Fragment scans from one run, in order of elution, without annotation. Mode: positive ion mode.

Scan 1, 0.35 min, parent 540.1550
"M/Z","Relative"
"201.149","100"
"183.138","55"
"380.228","43"
"165.127","43"
"218.175","33"
"185.082","23"
"123.116","19"
"202.152","17"
"363.202","16"
"147.117","12"
"180.086","10"
"381.232","9"
"427.090","8"
"460.183","7"
"507.046","6"
"166.131","5"
"184.142","5"
"364.202","4"
"219.176","3"
"537.597","2"
"198.099","2"
"260.044","2"
"121.101","2"
"362.218","2"
"538.571","2"
"81.070","2"
"124.120","2"
"137.131","2"

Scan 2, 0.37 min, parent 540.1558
"M/Z","Relative"
"201.149","100"
"183.139","55"
"380.228","46"
"165.128","42"
"218.176","30"
"185.082","19"
"123.117","18"
"363.201","18"
"147.118","13"
"202.152","12"
"180.088","10"
"381.231","9"
"427.089","9"
"184.142","7"
"507.045","6"
"460.185","5"
"166.131","5"
"364.204","4"
"219.177","4"
"121.101","3"
"362.215","3"
"260.044","2"
"124.120","2"
"137.134","2"
"186.084","2"
"345.193","2"
"203.156","2"
"443.158","2"

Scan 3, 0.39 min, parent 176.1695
"M/Z","Relative"
"158.154","100"
"140.143","21"
"109.100","17"
"159.158","7"
"127.111","4"
"114.128","4"
"81.068","3"
"83.087","2"
"85.063","2"

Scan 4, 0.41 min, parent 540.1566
"M/Z","Relative"
"201.150","100"
"380.229","55"
"183.139","52"
"165.128","40"
"218.176","31"
"363.202","21"
"123.117","17"
"185.082","15"
"202.152","13"
"381.231","12"
"147.117","12"
"180.087","12"
"460.184","8"
"184.141","7"
"427.090","7"
"507.046","6"
"166.131","5"
"364.206","4"
"219.178","4"
"362.218","4"
"260.045","3"
"121.101","2"
"124.120","2"
"382.234","2"
"137.132","2"
"345.192","2"
"461.188","2"
"198.098","2"

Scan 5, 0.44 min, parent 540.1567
"M/Z","Relative"
"201.150","100"
"183.139","58"
"380.228","52"
"165.128","42"
"218.176","31"
"363.202","21"
"123.117","20"
"185.081","16"
"202.152","15"
"147.117","13"
"180.087","11"
"381.231","10"
"427.090","7"
"460.185","6"
"184.142","6"
"166.131","5"
"507.047","4"
"364.206","4"
"219.179","3"
"121.101","3"
"362.217","3"
"260.042","2"
"345.190","2"
"137.132","2"
"124.120","2"
"442.174","2"
"382.236","2"
"461.188","2"

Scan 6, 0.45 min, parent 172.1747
"M/Z","Relative"
"98.096","100"
"154.122","28"
"109.101","21"
"155.105","15"

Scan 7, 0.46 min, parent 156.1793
"M/Z","Relative"
"98.096","100"
"140.144","89"

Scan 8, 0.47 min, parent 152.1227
"M/Z","Relative"
"137.094","100"
"122.072","16"
"138.097","9"
"112.008","8"
"130.018","7"
"129.021","6"
"136.087","6"
"147.032","5"
"111.010","5"
"117.093","4"
"126.092","4"
"135.101","3"
"148.029","3"
"72.079","3"
"89.059","2"
"110.062","2"
"82.051","2"
"95.057","2"
"124.110","2"
"110.011","1"

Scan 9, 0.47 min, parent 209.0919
"M/Z","Relative"
"194.062","100"
"136.091","10"
"195.064","9"
"167.053","9"
"150.055","4"
"192.091","3"
"172.937","3"
"134.071","2"
"191.127","2"
"190.128","2"
"193.133","2"
"103.075","2"
"135.102","2"
"193.107","2"
"87.043","2"
"117.093","2"
"168.077","2"
"157.094","2"
"190.940","1"
"146.919","1"
"163.151","1"
"145.065","1"
"165.035","1"
"193.088","1"
"163.097","1"
"191.055","1"
"90.092","1"

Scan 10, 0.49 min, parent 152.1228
"M/Z","Relative"
"137.095","100"
"126.092","12"
"129.020","11"
"122.071","10"
"111.009","10"
"138.097","9"
"136.085","7"
"135.103","5"
"130.017","5"
"148.026","5"
"128.020","4"
"110.008","3"
"72.080","3"
"112.005","3"
"102.031","2"
"93.069","2"
"123.093","2"
"147.035","2"
"95.063","2"
"136.112","2"
"107.922","2"
"138.079","1"
"89.060","1"
"137.127","1"
"107.065","1"
"117.095","1"
"94.986","1"
"83.047","1"

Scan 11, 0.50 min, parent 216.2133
"M/Z","Relative"
"199.180","100"
"128.107","79"
"172.134","31"
"199.145","29"
"145.134","22"
"72.081","21"
"200.181","12"
"129.109","9"
"173.080","6"
"181.123","4"
"139.076","4"
"155.070","3"
"173.136","3"
"143.068","3"
"111.042","3"
"146.089","2"
"200.147","2"
"188.168","2"
"198.187","2"
"146.145","2"
"84.079","2"
"109.111","1"
"172.097","1"
"198.168","1"
"173.117","1"
"181.087","1"
"132.969","1"
"189.173","1"

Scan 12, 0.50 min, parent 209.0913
"M/Z","Relative"
"194.062","100"
"136.095","16"
"195.064","14"
"167.052","11"
"151.075","8"
"193.138","8"
"150.061","5"
"137.092","5"
"125.058","5"
"193.109","5"
"147.090","4"
"136.121","4"
"163.079","4"
"157.064","4"
"89.058","3"
"94.066","3"
"165.089","3"
"163.011","3"
"87.049","3"
"84.081","3"
"154.084","3"
"175.098","3"
"149.059","3"
"163.110","3"
"193.988","3"
"119.084","3"
"191.126","3"
"129.071","2"

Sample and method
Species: Euphorbia globosa
Acquired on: Maxis II q-TOF
Preparation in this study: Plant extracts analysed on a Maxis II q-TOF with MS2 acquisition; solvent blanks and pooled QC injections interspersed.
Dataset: Various plant parts
